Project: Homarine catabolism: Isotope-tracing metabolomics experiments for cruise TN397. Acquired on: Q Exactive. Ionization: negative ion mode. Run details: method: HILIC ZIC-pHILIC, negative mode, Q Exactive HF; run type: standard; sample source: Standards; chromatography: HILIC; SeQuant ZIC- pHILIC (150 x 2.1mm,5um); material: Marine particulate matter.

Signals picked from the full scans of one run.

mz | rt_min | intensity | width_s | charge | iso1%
164.082 | 3.63 | 1.4e5 | 18 | - | -
166.062 | 3.63 | 1.3e5 | 9 | - | -
158.072 | 3.63 | 1.2e5 | 36 | - | -
178.062 | 3.63 | 1.2e5 | 9 | - | -
230.105 | 3.63 | 1.0e5 | 13 | - | -
154.061 | 3.63 | 1.0e5 | 11 | - | -
176.057 | 3.63 | 9.8e4 | 17 | - | -
191.057 | 3.63 | 9.7e4 | 7 | - | -
108.044 | 3.63 | 9.0e4 | 11 | - | -
193.073 | 3.63 | 8.8e4 | 13 | - | -
101.035 | 3.63 | 8.5e4 | 22 | - | -
211.074 | 3.63 | 8.4e4 | 5 | - | -
139.062 | 3.63 | 8.0e4 | 12 | - | -
189.089 | 3.63 | 7.8e4 | 10 | - | -
132.039 | 3.63 | 7.7e4 | 5 | - | -
243.100 | 3.63 | 7.3e4 | 17 | - | -
126.066 | 3.63 | 6.7e4 | 11 | - | -
176.046 | 3.63 | 6.0e4 | 13 | - | -
149.071 | 3.63 | 5.9e4 | 5 | - | -
160.070 | 3.63 | 5.9e4 | 12 | - | -
164.065 | 3.63 | 5.9e4 | 4 | - | -
237.089 | 3.63 | 5.6e4 | 24 | - | -
255.100 | 3.63 | 5.6e4 | 12 | - | -
149.054 | 3.63 | 5.5e4 | 27 | - | -
222.970 | 3.63 | 5.5e4 | 23 | - | -
165.041 | 3.63 | 5.3e4 | 11 | - | -
141.066 | 3.63 | 5.0e4 | 22 | - | -
129.045 | 3.63 | 4.7e4 | 12 | - | -
175.099 | 3.63 | 4.4e4 | 8 | - | -
61.998 | 3.66 | 1.4e5 | 12 | - | -
171.138 | 3.66 | 5.5e4 | 25 | - | -
85.003 | 3.66 | 4.9e4 | 7 | - | -
128.034 | 3.67 | 5.6e4 | 10 | - | -
187.081 | 3.67 | 4.6e4 | 10 | - | -
110.975 | 3.67 | 4.3e4 | 4 | - | -
146.055 | 3.69 | 1.3e5 | 24 | - | -
61.027 | 3.69 | 1.1e5 | 23 | - | -
66.017 | 3.69 | 6.1e4 | 13 | - | -
229.085 | 3.69 | 6.0e4 | 11 | - | -
242.105 | 3.69 | 5.8e4 | 5 | - | -
141.030 | 3.69 | 4.5e4 | 6 | - | -
61.002 | 3.70 | 2.8e5 | 4 | - | -
93.028 | 3.72 | 9.1e4 | 17 | - | -
179.057 | 3.72 | 7.5e4 | 25 | - | -
158.035 | 3.72 | 7.3e4 | 13 | - | -
103.029 | 3.72 | 6.4e4 | 9 | - | -
224.094 | 3.72 | 6.1e4 | 11 | - | -
172.070 | 3.72 | 5.8e4 | 11 | - | -
82.953 | 3.73 | 2.6e5 | 8 | - | -
84.950 | 3.75 | 1.0e5 | 5 | - | -
239.106 | 3.75 | 9.8e4 | 14 | - | -
205.073 | 3.75 | 7.1e4 | 15 | - | -
172.957 | 3.78 | 1.1e5 | 31 | - | -
93.008 | 3.79 | 4.1e5 | 16 | - | -
61.002 | 3.79 | 2.4e5 | 13 | - | -
73.016 | 3.79 | 1.9e5 | 10 | - | -
196.063 | 3.79 | 1.2e5 | 9 | - | -
155.036 | 3.79 | 1.2e5 | 15 | - | -
122.054 | 3.79 | 9.2e4 | 22 | - | -
61.017 | 3.81 | 5.2e5 | 12 | - | -
249.970 | 3.81 | 1.9e5 | 273 | - | -
239.140 | 3.81 | 5.0e4 | 6 | - | -
90.970 | 3.81 | 4.5e4 | 11 | - | -
115.075 | 3.82 | 2.2e5 | 105 | - | -
256.237 | 3.82 | 1.3e5 | 87 | - | -
214.081 | 3.82 | 1.1e5 | 6 | - | -
514.286 | 3.82 | 6.9e4 | 9 | - | -
61.004 | 3.84 | 8.3e4 | 15 | - | -
91.039 | 3.84 | 6.1e4 | 59 | - | -
95.013 | 3.86 | 1.5e5 | 9 | - | -
98.024 | 3.87 | 4.2e5 | 4 | - | -
113.035 | 3.87 | 4.0e5 | 4 | - | -
98.035 | 3.87 | 3.8e5 | 4 | - | -
140.046 | 3.87 | 3.3e5 | 4 | - | -
137.035 | 3.87 | 3.1e5 | 4 | - | -
94.029 | 3.87 | 2.9e5 | 12 | - | -
94.040 | 3.87 | 2.7e5 | 5 | - | -
151.062 | 3.87 | 2.6e5 | 5 | - | -
152.046 | 3.87 | 2.6e5 | 5 | - | -
94.004 | 3.87 | 2.5e5 | 6 | - | -
137.046 | 3.87 | 2.3e5 | 5 | - | -
84.027 | 3.87 | 2.3e5 | 4 | - | -
138.030 | 3.87 | 2.2e5 | 5 | - | -
139.051 | 3.87 | 2.1e5 | 5 | - | -
164.046 | 3.87 | 2.1e5 | 7 | - | -
135.030 | 3.87 | 1.9e5 | 14 | - | -
110.043 | 3.87 | 1.9e5 | 32 | - | -
117.019 | 3.87 | 1.8e5 | 11 | - | -
123.008 | 3.87 | 1.7e5 | 12 | - | -
85.040 | 3.87 | 1.6e5 | 6 | - | -
95.060 | 3.87 | 1.5e5 | 34 | - | -
72.992 | 3.87 | 1.5e5 | 6 | - | -
93.020 | 3.87 | 1.5e5 | 5 | - | -
93.045 | 3.87 | 1.5e5 | 14 | - | -
112.998 | 3.87 | 1.5e5 | 32 | - | -
119.035 | 3.87 | 1.4e5 | 11 | - | -
112.039 | 3.87 | 1.4e5 | 4 | - | -
72.008 | 3.87 | 1.4e5 | 14 | - | -
187.073 | 3.87 | 1.3e5 | 10 | - | -
123.019 | 3.87 | 1.3e5 | 6 | - | -
